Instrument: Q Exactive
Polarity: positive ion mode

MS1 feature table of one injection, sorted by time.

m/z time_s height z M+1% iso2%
314.084 511 1.6e5 - - -
450.047 511 1.5e5 - - -
660.063 511 1.4e5 - - -
495.062 511 1.4e5 - - -
153.090 511 1.3e5 - - -
189.985 511 1.2e5 - - -
658.065 511 1.2e5 - - -
331.077 511 1.2e5 - - -
181.038 511 1.1e5 - - -
79.450 511 1.1e5 - - -
552.059 511 1.0e5 - - -
128.143 511 9.9e4 - - -
329.118 511 9.8e4 - - -
415.120 511 9.4e4 - - -
79.007 511 9.4e4 - - -
344.041 511 9.1e4 - - -
161.092 511 8.0e4 - - -
289.041 511 6.4e4 - - -
138.055 511 5.1e4 - - -
124.073 513 4.1e5 - - -
270.022 513 3.8e5 - - -
311.108 513 2.8e5 - - -
276.195 513 2.4e5 - - -
391.053 513 2.3e5 - - -
382.134 513 2.0e5 - - -
212.085 513 2.0e5 - - -
375.198 513 2.0e5 - - -
113.035 513 2.0e5 - - -
129.102 513 1.8e5 - - -
442.059 513 1.8e5 - - -
395.046 513 1.3e5 - - -
285.995 513 1.3e5 - - -
328.114 513 1.1e5 - - -
159.040 513 9.6e4 - - -
389.056 513 9.3e4 - - -
207.097 513 8.5e4 - - -
317.181 513 8.3e4 - - -
144.048 513 8.2e4 - - -
656.069 513 7.1e4 - - -
237.196 513 6.8e4 - - -
121.063 513 6.6e4 - - -
128.071 513 6.5e4 - - -
405.135 513 6.2e4 - - -
127.080 513 6.1e4 - - -
310.124 514 4.4e5 - - -
164.091 514 3.5e5 - - -
367.098 514 2.4e5 - - -
315.134 514 2.0e5 - - -
372.108 514 1.8e5 - - -
332.146 514 1.8e5 - - -
157.074 514 1.7e5 - - -
613.152 514 1.3e5 - - -
297.124 514 1.0e5 - - -
433.331 514 9.1e4 - - -
332.113 514 7.3e4 - - -
171.138 514 7.2e4 - - -
111.055 514 6.6e4 - - -
132.024 516 2.0e5 - - -
410.073 516 2.0e5 - - -
167.092 516 1.3e5 - - -
316.118 516 1.2e5 - - -
276.088 516 1.1e5 - - -
86.095 516 6.9e4 - - -
170.129 516 5.4e4 - - -
132.072 517 2.1e5 - - -
349.116 517 1.0e5 - - -
88.060 517 9.9e4 - - -
355.146 517 9.8e4 - - -
82.052 517 7.0e4 - - -
156.025 517 5.8e4 - - -
114.055 519 4.1e5 - - -
132.026 519 3.3e5 - - -
376.175 519 8.8e4 - - -
165.146 519 6.2e4 - - -
258.980 519 5.7e4 - - -
304.113 520 2.2e5 - - -
165.096 520 1.9e5 - - -
256.984 520 1.6e5 - - -
379.098 520 1.3e5 - - -
71.072 520 1.1e5 - - -
165.051 520 8.7e4 - - -
412.125 520 7.1e4 - - -
95.060 520 5.8e4 - - -
71.071 520 4.9e4 - - -
376.076 520 4.9e4 - - -
74.023 520 4.0e4 - - -
343.153 522 2.4e5 - - -
402.132 522 2.1e5 - - -
249.119 522 2.0e5 - - -
135.096 522 1.8e5 - - -
165.081 522 1.7e5 - - -
332.095 522 1.3e5 - - -
394.134 522 1.1e5 - - -
295.051 522 1.0e5 - - -
204.063 522 9.8e4 - - -
175.072 522 9.5e4 - - -
347.088 522 8.7e4 - - -
247.030 522 8.6e4 - - -
85.039 522 6.7e4 - - -
306.014 522 5.7e4 - - -
112.087 522 4.4e4 - - -
259.107 523 3.9e5 - - -
98.984 523 2.1e5 - - -
261.117 523 1.4e5 - - -
111.019 523 1.1e5 - - -
241.022 523 1.0e5 - - -
181.008 523 9.8e4 - - -
424.114 523 6.8e4 - - -
247.973 523 6.1e4 - - -
369.070 523 5.4e4 - - -
184.073 525 4.6e5 - - -
132.061 525 4.3e5 - - -
166.062 525 7.7e4 - - -
257.673 525 7.2e4 - - -
401.136 525 6.7e4 - - -
142.086 525 4.3e4 - - -
310.113 526 3.3e5 - - -
258.091 526 2.9e5 - - -
336.087 528 3.8e5 1 13 -
258.221 528 2.9e5 - - -
258.003 528 2.9e5 - - -
175.073 528 2.6e5 1 19 -
100.112 528 2.2e5 - - -
176.092 528 2.0e5 - - -
292.102 528 1.4e5 - - -
296.065 528 9.7e4 - - -
463.144 528 6.3e4 - - -
312.092 528 5.0e4 - - -
120.043 528 4.7e4 - - -
473.265 528 4.5e4 - - -
294.108 529 3.1e5 - - -
119.045 529 2.5e5 - - -
499.216 529 2.0e5 1 31 -
71.073 529 1.3e5 - - -
226.051 529 1.0e5 - - -
284.106 529 9.9e4 - - -
411.104 529 8.4e4 - - -
362.083 529 7.6e4 - - -
441.407 529 6.3e4 - - -
316.163 529 6.2e4 - - -
312.120 529 6.0e4 - - -
110.289 529 4.9e4 - - -
328.104 529 3.6e4 - - -
164.067 531 1.4e5 - - -
257.995 531 8.7e4 - - -
132.027 531 8.0e4 - - -
176.080 531 7.5e4 - - -
93.059 531 6.8e4 - - -
334.124 531 6.1e4 - - -
99.055 531 6.1e4 - - -
190.082 531 5.4e4 - - -
113.071 531 4.9e4 - - -
189.051 531 4.6e4 - - -
382.134 531 4.1e4 - - -
313.175 531 3.9e4 - - -
436.342 531 3.9e4 - - -
405.209 532 2.1e5 1 22 -
296.097 532 2.0e5 - - -
230.027 532 1.9e5 - - -
74.060 532 1.7e5 - - -
285.104 532 1.6e5 - - -
223.092 532 1.1e5 - - -
402.093 532 9.2e4 - - -
253.103 532 7.1e4 - - -
215.066 532 4.5e4 - - -
347.058 532 4.4e4 - - -
301.100 532 4.1e4 - - -
189.087 532 4.0e4 - - -
232.043 534 4.0e5 - - -
211.019 534 6.6e4 - - -
297.068 534 5.5e4 - - -
333.059 534 5.0e4 - - -
119.082 534 4.5e4 - - -
214.032 535 2.3e5 - - -
237.108 535 2.1e5 - - -
177.051 535 1.8e5 - - -
361.087 535 1.0e5 - - -
688.113 535 1.0e5 - - -
255.008 535 7.6e4 - - -
309.129 535 6.2e4 - - -
189.985 535 5.5e4 - - -
125.090 535 4.7e4 - - -
267.118 535 4.3e4 - - -
176.139 536 9.2e4 - - -
212.064 536 6.8e4 - - -
371.315 536 5.2e4 - - -
284.196 536 4.6e4 - - -
157.097 536 4.5e4 - - -
200.165 536 4.2e4 - - -
251.052 536 3.8e4 - - -
128.034 536 3.7e4 - - -
220.075 538 3.0e5 - - -
164.144 538 6.4e4 - - -
309.227 538 6.0e4 - - -
248.169 538 4.8e4 - - -
409.089 538 4.4e4 - - -
224.082 538 3.7e4 - - -
154.100 539 1.6e5 - - -
337.135 539 1.1e5 - - -
217.107 539 9.1e4 - - -
